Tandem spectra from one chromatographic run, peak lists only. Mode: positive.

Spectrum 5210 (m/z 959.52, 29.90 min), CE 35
365.29 , 6; 410.49 , 31; 434.86 , 15; 470.38 , 16; 546.45 , 7; 582.58 , 5; 598.58 , 11; 599.47 , 5; 615.50 , 19; 616.66 , 10; 633.82 , 12; 637.09 , 12; 640.62 , 6; 663.46 , 5; 687.35 , 6; 697.35 , 9; 723.87 , 15; 757.71 , 7; 759.50 , 9; 772.24 , 10; 799.45 , 6; 804.61 , 9; 805.51 , 13; 812.89 , 16; 814.14 , 100; 834.50 , 6; 841.58 , 13; 871.90 , 16; 913.46 , 11; 915.84 , 6; 916.55 , 31; 926.46 , 13; 928.38 , 21; 929.48 , 11; 941.93 , 32; 942.92 , 22

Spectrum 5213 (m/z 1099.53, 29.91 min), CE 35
321.63 , 12; 438.72 , 14; 445.67 , 35; 453.30 , 18; 538.09 , 26; 548.33 , 12; 566.77 , 8; 597.24 , 16; 717.67 , 12; 729.43 , 34; 755.21 , 16; 773.51 , 10; 832.55 , 42; 834.88 , 48; 949.05 , 24; 952.78 , 100; 967.10 , 42; 1042.29 , 10; 1068.57 , 6; 1069.76 , 20; 1081.94 , 19

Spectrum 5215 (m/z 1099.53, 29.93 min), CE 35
405.47 , 14; 449.38 , 25; 465.06 , 14; 579.54 , 37; 591.43 , 25; 597.21 , 64; 615.44 , 36; 616.56 , 42; 689.93 , 60; 698.54 , 33; 729.59 , 59; 762.55 , 45; 780.26 , 49; 793.73 , 23; 807.48 , 42; 817.84 , 29; 875.02 , 17; 898.37 , 22; 924.79 , 17; 927.74 , 53; 945.98 , 38; 949.35 , 34; 968.24 , 39; 982.49 , 23; 989.86 , 24; 997.39 , 27; 1012.68 , 30; 1036.61 , 21; 1043.01 , 26; 1050.04 , 84; 1050.66 , 23; 1052.40 , 100; 1055.54 , 32; 1065.00 , 17; 1081.25 , 25; 1082.21 , 48

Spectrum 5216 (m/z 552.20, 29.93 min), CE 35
398.19 , 2; 429.19 , 14; 430.17 , 13; 488.24 , 16; 520.07 , 100

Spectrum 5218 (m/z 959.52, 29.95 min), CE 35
323.09 , 1; 421.50 , 11; 439.40 , 19; 457.36 , 37; 474.19 , 1; 475.07 , 2; 567.40 , 1; 579.35 , 3; 585.20 , 1; 597.36 , 11; 603.24 , 1; 615.36 , 51; 621.19 , 14; 632.42 , 4; 633.15 , 36; 650.39 , 2; 651.16 , 8; 778.93 , 3; 783.19 , 3; 795.17 , 2; 797.16 , 8; 813.12 , 100; 941.30 , 1

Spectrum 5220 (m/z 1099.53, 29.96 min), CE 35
376.97 , 63; 416.18 , 10; 465.26 , 7; 565.34 , 45; 611.43 , 9; 658.90 , 49; 757.63 , 55; 772.99 , 28; 779.22 , 44; 781.30 , 48; 800.54 , 17; 814.98 , 25; 816.11 , 65; 822.43 , 21; 905.11 , 30; 937.20 , 37; 941.27 , 15; 952.68 , 58; 953.32 , 42; 964.68 , 13; 995.54 , 15; 1036.27 , 39; 1045.36 , 27; 1055.54 , 82; 1067.61 , 31; 1081.22 , 100

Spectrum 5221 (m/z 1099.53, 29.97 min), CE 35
377.00 , 17; 580.50 , 59; 610.24 , 36; 667.55 , 17; 676.35 , 56; 731.34 , 9; 766.29 , 18; 774.17 , 9; 820.70 , 22; 836.20 , 22; 846.69 , 12; 926.32 , 6; 933.69 , 37; 967.81 , 27; 990.78 , 53; 1013.77 , 23; 1025.55 , 19; 1050.94 , 49; 1052.03 , 100; 1053.32 , 27; 1068.85 , 25; 1072.52 , 51; 1081.76 , 20; 1082.69 , 30; 1083.78 , 44

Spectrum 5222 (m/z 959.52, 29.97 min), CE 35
403.74 , 4; 459.35 , 16; 550.22 , 5; 597.44 , 8; 632.96 , 6; 635.20 , 5; 637.75 , 10; 655.51 , 100; 656.71 , 7; 667.58 , 7; 697.84 , 8; 698.73 , 6; 755.54 , 6; 771.29 , 17; 799.32 , 7; 799.94 , 14; 806.62 , 5; 812.74 , 16; 814.24 , 6; 815.10 , 15; 820.37 , 4; 841.60 , 6; 859.33 , 5; 876.32 , 5; 896.94 , 8; 897.63 , 4; 899.56 , 86; 900.70 , 24; 901.56 , 32; 903.68 , 7; 915.38 , 7; 917.39 , 9; 918.15 , 5; 929.46 , 8; 943.73 , 32; 951.62 , 13

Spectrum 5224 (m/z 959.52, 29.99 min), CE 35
351.23 , 1; 381.46 , 2; 421.51 , 8; 439.46 , 17; 457.35 , 32; 474.60 , 3; 475.21 , 1; 567.33 , 1; 579.46 , 4; 597.37 , 12; 602.93 , 1; 615.25 , 52; 621.04 , 13; 632.33 , 5; 633.06 , 35; 651.03 , 12; 778.89 , 4; 783.20 , 3; 797.16 , 9; 813.13 , 100

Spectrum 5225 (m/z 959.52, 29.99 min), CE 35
323.20 , 26; 365.29 , 13; 409.46 , 10; 422.23 , 8; 439.34 , 19; 457.44 , 41; 458.26 , 9; 474.76 , 10; 521.08 , 10; 560.35 , 10; 567.55 , 21; 568.86 , 18; 576.37 , 9; 596.54 , 13; 597.70 , 21; 602.52 , 9; 615.32 , 83; 616.41 , 52; 621.38 , 48; 633.13 , 41; 634.23 , 38; 655.67 , 75; 762.34 , 10; 801.91 , 10; 811.59 , 13; 813.20 , 100; 814.42 , 100; 838.56 , 11; 841.33 , 9; 859.74 , 12; 899.47 , 63; 901.30 , 15; 915.87 , 47; 941.60 , 9; 942.40 , 33; 946.43 , 15

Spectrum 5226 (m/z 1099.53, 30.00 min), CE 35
409.13 , 15; 465.22 , 6; 507.30 , 10; 537.42 , 17; 595.80 , 6; 615.04 , 17; 628.61 , 100; 735.65 , 10; 777.46 , 14; 791.74 , 12; 817.47 , 23; 827.35 , 26; 833.40 , 57; 835.89 , 18; 850.93 , 5; 875.19 , 20; 918.75 , 20; 934.70 , 15; 936.39 , 24; 937.56 , 33; 966.90 , 47; 995.46 , 32; 998.35 , 13; 1008.99 , 21; 1044.68 , 29; 1053.74 , 11; 1055.55 , 85; 1066.95 , 50; 1080.41 , 5; 1081.80 , 30

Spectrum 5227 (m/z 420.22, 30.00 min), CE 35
126.89 , 9; 137.10 , 87; 145.07 , 3; 153.60 , 2; 154.24 , 4; 171.16 , 1; 213.13 , 1; 230.56 , 10; 231.19 , 19; 245.34 , 1; 248.26 , 15; 249.10 , 41; 266.09 , 7; 279.38 , 1; 284.09 , 100; 323.33 , 1; 338.76 , 1; 339.47 , 1; 349.12 , 4; 356.36 , 2; 357.25 , 10; 367.11 , 3; 374.30 , 2; 376.24 , 1; 385.10 , 3; 401.56 , 1; 402.34 , 5; 403.14 , 1

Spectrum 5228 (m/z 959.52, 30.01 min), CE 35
443.23 , 4; 507.52 , 2; 527.20 , 1; 567.60 , 2; 597.65 , 5; 607.12 , 2; 617.30 , 4; 635.15 , 2; 637.51 , 8; 655.44 , 84; 656.45 , 14; 680.43 , 1; 697.31 , 12; 703.30 , 2; 755.60 , 2; 799.64 , 3; 801.52 , 3; 815.20 , 6; 817.70 , 6; 839.16 , 2; 841.61 , 2; 859.59 , 23; 860.55 , 3; 882.39 , 2; 885.35 , 2; 898.22 , 2; 899.56 , 100; 900.46 , 16; 901.11 , 2; 901.71 , 14; 903.63 , 10; 917.74 , 10; 925.42 , 2; 929.67 , 3; 943.41 , 11; 944.43 , 3

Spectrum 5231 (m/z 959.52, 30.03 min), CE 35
284.95 , 3; 421.64 , 5; 457.21 , 2; 467.11 , 2; 484.00 , 2; 492.42 , 3; 547.54 , 3; 568.46 , 2; 586.74 , 8; 615.06 , 2; 621.24 , 3; 633.84 , 2; 637.76 , 4; 655.62 , 51; 657.54 , 3; 697.44 , 4; 709.99 , 2; 738.35 , 6; 739.80 , 2; 784.56 , 3; 804.94 , 3; 813.18 , 13; 814.17 , 7; 829.36 , 5; 859.61 , 9; 874.82 , 2; 881.78 , 3; 899.66 , 100; 901.60 , 25; 903.60 , 12; 912.60 , 2; 915.41 , 6; 925.48 , 9; 942.13 , 5; 942.94 , 7; 943.79 , 18

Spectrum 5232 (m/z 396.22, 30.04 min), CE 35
127.02 , 13; 144.99 , 2; 212.54 , 1; 213.17 , 2; 231.01 , 68; 239.18 , 2; 248.32 , 5; 249.05 , 18; 266.14 , 2; 343.02 , 65; 360.85 , 100; 377.37 , 7; 378.34 , 2

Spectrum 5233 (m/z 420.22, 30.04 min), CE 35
123.44 , 1; 126.93 , 7; 137.10 , 85; 144.95 , 4; 154.04 , 7; 169.20 , 1; 171.20 , 2; 179.00 , 3; 197.09 , 2; 230.49 , 9; 231.15 , 26; 245.24 , 1; 248.21 , 12; 249.02 , 46; 266.04 , 8; 279.41 , 1; 281.29 , 2; 284.03 , 100; 330.43 , 1; 338.52 , 2; 339.41 , 4; 349.12 , 3; 355.32 , 2; 356.73 , 7; 357.36 , 12; 367.25 , 3; 374.17 , 4; 375.12 , 2; 376.17 , 4; 378.31 , 1; 384.42 , 2; 385.33 , 3; 401.21 , 2; 402.14 , 7; 403.06 , 3; 411.25 , 2

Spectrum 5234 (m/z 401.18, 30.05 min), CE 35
227.18 , 2; 271.17 , 4; 297.32 , 1; 315.34 , 6; 335.27 , 1; 339.37 , 1; 355.07 , 1; 357.35 , 100; 369.14 , 2; 383.39 , 2

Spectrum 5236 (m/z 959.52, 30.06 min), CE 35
305.17 , 1; 421.41 , 10; 439.33 , 21; 456.83 , 4; 457.45 , 31; 474.27 , 1; 475.15 , 2; 567.37 , 1; 579.51 , 3; 585.50 , 2; 597.38 , 12; 615.30 , 51; 621.17 , 13; 632.38 , 4; 633.12 , 37; 651.18 , 8; 655.55 , 2; 779.08 , 4; 783.27 , 2; 794.80 , 1; 796.99 , 8; 813.16 , 100; 899.58 , 2; 941.02 , 1

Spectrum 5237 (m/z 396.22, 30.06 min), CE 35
127.07 , 10; 144.99 , 2; 212.95 , 2; 230.50 , 7; 231.14 , 52; 239.01 , 2; 248.38 , 3; 249.12 , 18; 266.16 , 2; 337.36 , 1; 343.04 , 60; 359.48 , 3; 360.88 , 100; 377.34 , 11; 378.34 , 5; 383.51 , 1

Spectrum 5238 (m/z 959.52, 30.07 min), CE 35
419.95 , 3; 458.32 , 3; 476.10 , 5; 509.31 , 2; 515.58 , 3; 615.40 , 2; 616.14 , 2; 622.34 , 2; 635.20 , 3; 637.55 , 4; 641.81 , 2; 655.62 , 100; 693.20 , 3; 697.78 , 4; 753.39 , 2; 784.56 , 6; 796.42 , 2; 802.06 , 2; 813.74 , 10; 814.61 , 3; 817.52 , 5; 830.31 , 3; 841.68 , 5; 858.17 , 2; 859.49 , 9; 875.00 , 2; 896.07 , 4; 899.54 , 87; 901.63 , 20; 903.58 , 8; 916.66 , 2; 924.17 , 4; 925.58 , 7; 941.70 , 8; 942.81 , 13; 943.54 , 12

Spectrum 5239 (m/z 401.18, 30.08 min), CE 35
227.10 , 2; 271.18 , 3; 315.31 , 7; 327.24 , 1; 337.25 , 1; 339.34 , 2; 341.35 , 1; 355.27 , 2; 357.24 , 100; 369.31 , 3; 382.31 , 3; 383.21 , 4

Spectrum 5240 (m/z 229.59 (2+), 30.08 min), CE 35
148.13 , 6; 187.16 , 1; 201.17 , 1; 209.15 , 100; 210.38 , 1; 211.21 , 7; 212.11 , 1; 217.06 , 9; 217.75 , 20; 229.40 , 3

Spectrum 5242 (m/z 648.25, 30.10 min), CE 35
208.17 , 2; 285.32 , 1; 303.27 , 2; 365.22 , 7; 366.32 , 1; 409.18 , 5; 410.22 , 2; 441.16 , 3; 477.33 , 2; 493.28 , 5; 494.34 , 1; 495.22 , 3; 509.29 , 4; 525.19 , 27; 526.29 , 7; 527.28 , 4; 554.27 , 2; 571.55 , 2; 572.26 , 15; 573.26 , 5; 580.22 , 1; 598.26 , 10; 599.27 , 3; 603.24 , 1; 614.26 , 4; 615.37 , 27; 616.24 , 100; 617.19 , 33; 628.24 , 1; 629.36 , 8; 630.29 , 18; 631.22 , 5

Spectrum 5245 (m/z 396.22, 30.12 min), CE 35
126.97 , 17; 144.82 , 2; 151.19 , 2; 213.21 , 4; 229.99 , 3; 231.06 , 79; 238.99 , 3; 246.99 , 3; 248.32 , 6; 249.07 , 26; 266.11 , 4; 284.10 , 2; 285.32 , 1; 309.48 , 1; 311.42 , 2; 319.44 , 2; 322.56 , 1; 334.77 , 2; 336.33 , 1; 337.32 , 6; 338.25 , 3; 339.97 , 1; 342.98 , 100; 349.16 , 2; 350.47 , 4; 351.38 , 2; 354.43 , 2; 355.19 , 2; 360.42 , 43; 361.07 , 99; 366.47 , 1; 377.35 , 36; 378.34 , 25; 379.23 , 4; 383.88 , 2; 386.99 , 2

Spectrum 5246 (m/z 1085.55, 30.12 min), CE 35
332.20 , 55; 489.91 , 52; 506.50 , 12; 507.17 , 32; 508.29 , 41; 509.35 , 85; 640.38 , 19; 645.48 , 25; 737.20 , 12; 788.61 , 29; 831.23 , 32; 864.33 , 24; 876.78 , 11; 888.14 , 48; 892.26 , 17; 909.91 , 13; 923.74 , 26; 931.41 , 46; 937.14 , 23; 938.42 , 39; 963.80 , 27; 965.83 , 39; 967.32 , 46; 987.12 , 11; 994.93 , 23; 999.18 , 21; 1000.54 , 22; 1023.20 , 30; 1024.45 , 35; 1025.51 , 100; 1039.34 , 38; 1041.20 , 98; 1055.74 , 34; 1064.70 , 15; 1067.35 , 41; 1068.02 , 14

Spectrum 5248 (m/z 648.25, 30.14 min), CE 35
208.17 , 1; 303.24 , 2; 365.27 , 7; 366.18 , 1; 409.19 , 6; 410.18 , 1; 441.16 , 3; 442.38 , 1; 477.18 , 2; 493.20 , 4; 494.33 , 1; 495.26 , 3; 508.60 , 2; 509.34 , 4; 525.19 , 28; 526.24 , 8; 527.23 , 4; 528.27 , 2; 554.29 , 2; 571.56 , 2; 572.23 , 15; 573.22 , 5; 598.22 , 13; 599.21 , 4; 603.42 , 2; 614.09 , 8; 615.39 , 32; 616.22 , 100; 617.21 , 33; 628.48 , 2; 629.43 , 9; 630.27 , 19; 631.23 , 6

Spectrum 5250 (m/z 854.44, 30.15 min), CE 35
249.15 , 1; 262.96 , 2; 275.23 , 3; 279.14 , 4; 289.28 , 2; 292.95 , 2; 319.05 , 3; 323.20 , 2; 337.29 , 1; 351.27 , 1; 363.29 , 1; 413.24 , 1; 439.29 , 2; 441.22 , 1; 455.31 , 5; 461.36 , 2; 469.21 , 5; 487.18 , 23; 501.19 , 50; 515.22 , 51; 525.10 , 3; 569.19 , 2; 570.50 , 4; 571.14 , 100; 589.27 , 7; 609.03 , 1; 623.38 , 1; 679.41 , 1; 697.45 , 2; 765.26 , 2; 768.34 , 4; 783.21 , 2; 801.12 , 1; 810.45 , 3; 835.53 , 1; 836.19 , 1

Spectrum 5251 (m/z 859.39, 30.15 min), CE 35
593.43 , 4; 611.51 , 17; 653.59 , 2; 773.52 , 7; 797.54 , 1; 815.51 , 100; 841.45 , 2

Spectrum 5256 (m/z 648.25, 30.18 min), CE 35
303.19 , 1; 365.23 , 5; 409.17 , 4; 441.34 , 2; 477.13 , 1; 493.18 , 4; 495.08 , 2; 507.21 , 1; 509.23 , 4; 525.25 , 21; 527.24 , 4; 554.39 , 1; 572.21 , 16; 598.22 , 10; 616.14 , 100; 629.43 , 3; 630.24 , 17

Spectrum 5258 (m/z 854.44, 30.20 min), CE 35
245.32 , 2; 275.33 , 12; 277.27 , 3; 279.11 , 4; 289.28 , 3; 292.98 , 3; 295.50 , 2; 319.24 , 5; 323.13 , 4; 337.37 , 4; 351.19 , 4; 363.32 , 2; 381.21 , 5; 383.23 , 2; 395.30 , 5; 439.25 , 6; 455.31 , 3; 461.23 , 5; 469.36 , 5; 487.26 , 14; 501.32 , 51; 515.18 , 64; 523.12 , 2; 525.17 , 3; 570.57 , 6; 571.24 , 100; 589.34 , 92; 679.14 , 4; 757.33 , 2; 765.52 , 2; 768.48 , 6; 791.20 , 2; 810.34 , 4; 835.35 , 5; 836.01 , 4; 836.71 , 2

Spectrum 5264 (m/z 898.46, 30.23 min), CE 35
263.16 , 1; 275.40 , 3; 279.00 , 3; 293.22 , 2; 306.97 , 1; 319.00 , 3; 323.11 , 5; 337.35 , 1; 351.08 , 2; 363.24 , 1; 367.09 , 3; 395.34 , 1; 407.30 , 1; 411.22 , 1; 427.31 , 1; 439.29 , 1; 483.24 , 1; 485.21 , 3; 499.31 , 3; 513.31 , 2; 531.18 , 21; 545.33 , 52; 557.01 , 1; 559.08 , 48; 569.20 , 2; 615.09 , 100; 633.16 , 14; 723.37 , 1; 809.38 , 3; 812.33 , 3; 853.39 , 3; 854.33 , 3; 880.25 , 2

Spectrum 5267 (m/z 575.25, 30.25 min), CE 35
295.28 , 2; 313.22 , 6; 416.34 , 2; 434.33 , 2; 436.20 , 100; 452.27 , 61; 453.27 , 3; 454.25 , 18; 557.22 , 71

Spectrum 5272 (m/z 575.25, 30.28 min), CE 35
295.23 , 2; 296.28 , 1; 309.16 , 1; 313.17 , 7; 314.23 , 2; 416.19 , 3; 417.34 , 2; 434.17 , 1; 435.25 , 4; 436.23 , 100; 437.30 , 26; 452.25 , 68; 453.23 , 18; 454.26 , 19; 455.25 , 5; 529.32 , 1; 539.20 , 2; 555.37 , 1; 556.66 , 9; 557.31 , 67; 558.32 , 24

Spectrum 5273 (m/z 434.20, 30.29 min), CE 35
127.14 , 2; 145.11 , 1; 151.05 , 10; 169.16 , 8; 230.56 , 2; 231.19 , 7; 235.22 , 1; 248.90 , 9; 259.18 , 4; 277.16 , 9; 295.19 , 4; 335.05 , 3; 337.10 , 1; 352.67 , 1; 353.33 , 2; 362.73 , 1; 363.38 , 3; 371.30 , 5; 381.06 , 30; 381.74 , 1; 389.15 , 1; 399.02 , 100; 406.44 , 1; 415.48 , 3; 416.14 , 2; 416.86 , 8; 424.62 , 1; 425.23 , 1

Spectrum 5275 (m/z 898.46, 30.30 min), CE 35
263.04 , 1; 275.33 , 10; 279.02 , 3; 289.18 , 4; 293.47 , 2; 303.35 , 2; 319.08 , 7; 321.24 , 2; 323.27 , 5; 365.31 , 2; 367.34 , 2; 383.18 , 1; 395.34 , 4; 407.22 , 2; 425.29 , 1; 439.48 , 3; 469.24 , 3; 483.20 , 3; 495.33 , 2; 499.22 , 3; 505.05 , 4; 513.17 , 2; 531.18 , 4; 545.22 , 20; 557.42 , 2; 559.11 , 18; 569.17 , 5; 615.17 , 47; 633.20 , 100; 723.47 , 1; 812.40 , 4; 835.31 , 1; 853.43 , 1; 854.48 , 4; 879.78 , 2; 880.66 , 1

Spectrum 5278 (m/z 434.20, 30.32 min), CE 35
123.12 , 1; 126.89 , 1; 151.15 , 6; 169.15 , 8; 213.13 , 1; 231.10 , 10; 248.46 , 2; 249.07 , 8; 259.16 , 3; 277.09 , 8; 295.27 , 3; 335.16 , 4; 353.16 , 3; 363.08 , 4; 370.22 , 2; 371.25 , 4; 381.03 , 30; 389.27 , 3; 399.10 , 100; 415.22 , 5; 416.33 , 4; 417.08 , 7

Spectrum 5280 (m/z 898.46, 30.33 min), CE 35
265.21 , 1; 275.25 , 8; 277.29 , 2; 279.05 , 3; 289.74 , 2; 303.38 , 3; 319.02 , 3; 321.23 , 2; 323.09 , 3; 333.23 , 2; 351.37 , 1; 365.20 , 2; 366.97 , 2; 395.45 , 3; 407.12 , 1; 409.35 , 2; 425.24 , 2; 439.28 , 5; 483.38 , 3; 499.37 , 1; 505.12 , 3; 513.33 , 2; 531.17 , 4; 545.26 , 14; 557.30 , 2; 559.22 , 6; 569.09 , 1; 575.28 , 1; 615.13 , 30; 633.30 , 100; 741.19 , 1; 812.26 , 4; 845.38 , 1; 853.41 , 1; 854.55 , 2; 879.32 , 2

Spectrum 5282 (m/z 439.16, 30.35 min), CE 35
167.10 , 3; 173.14 , 2; 187.28 , 3; 189.13 , 2; 191.20 , 9; 201.25 , 2; 209.25 , 2; 215.35 , 1; 227.16 , 32; 245.33 , 2; 249.14 , 2; 251.27 , 2; 253.26 , 2; 267.08 , 3; 271.14 , 100; 289.28 , 11; 295.38 , 1; 314.76 , 3; 321.31 , 1; 323.19 , 2; 325.32 , 1; 335.12 , 1; 351.46 , 1; 352.87 , 2; 353.47 , 7; 365.22 , 2; 375.48 , 2; 377.01 , 2; 379.28 , 3; 393.18 , 6; 395.27 , 91; 403.40 , 3; 409.11 , 2; 420.29 , 2; 421.38 , 14; 430.04 , 2

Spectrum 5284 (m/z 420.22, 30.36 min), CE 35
126.86 , 6; 137.10 , 86; 138.18 , 3; 144.97 , 3; 154.00 , 13; 171.14 , 4; 212.93 , 3; 230.90 , 35; 248.38 , 9; 249.01 , 74; 251.04 , 2; 266.15 , 2; 284.12 , 100; 285.06 , 5; 293.08 , 3; 317.37 , 2; 337.24 , 4; 338.28 , 3; 339.17 , 4; 349.12 , 6; 355.20 , 8; 356.19 , 5; 357.21 , 19; 361.35 , 3; 363.36 , 3; 367.35 , 5; 372.98 , 2; 374.64 , 3; 375.40 , 2; 377.29 , 2; 385.18 , 8; 400.54 , 3; 401.28 , 11; 402.37 , 7; 403.41 , 6; 410.03 , 4

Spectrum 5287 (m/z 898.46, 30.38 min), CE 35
257.36 , 2; 259.40 , 2; 275.25 , 9; 279.36 , 3; 289.55 , 1; 303.35 , 2; 309.57 , 1; 319.27 , 4; 321.29 , 2; 323.19 , 6; 353.05 , 1; 367.22 , 5; 381.46 , 2; 395.30 , 2; 413.53 , 2; 439.32 , 2; 483.34 , 5; 499.12 , 1; 505.24 , 5; 531.35 , 2; 545.29 , 15; 557.41 , 3; 559.11 , 8; 568.87 , 2; 587.33 , 1; 597.43 , 2; 611.61 , 1; 615.33 , 25; 633.34 , 100; 721.71 , 1; 812.37 , 5; 827.41 , 2; 854.37 , 4; 862.66 , 3; 879.99 , 5; 880.90 , 2

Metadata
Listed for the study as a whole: Medicago truncatula, blank sample
Acquired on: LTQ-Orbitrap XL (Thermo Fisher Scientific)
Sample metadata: treatment: 34S-labeled; cultivar: Jemalong A17; tissue: shoot
Study: Medicago truncatula shoot metabolite analysis using stable isotopes
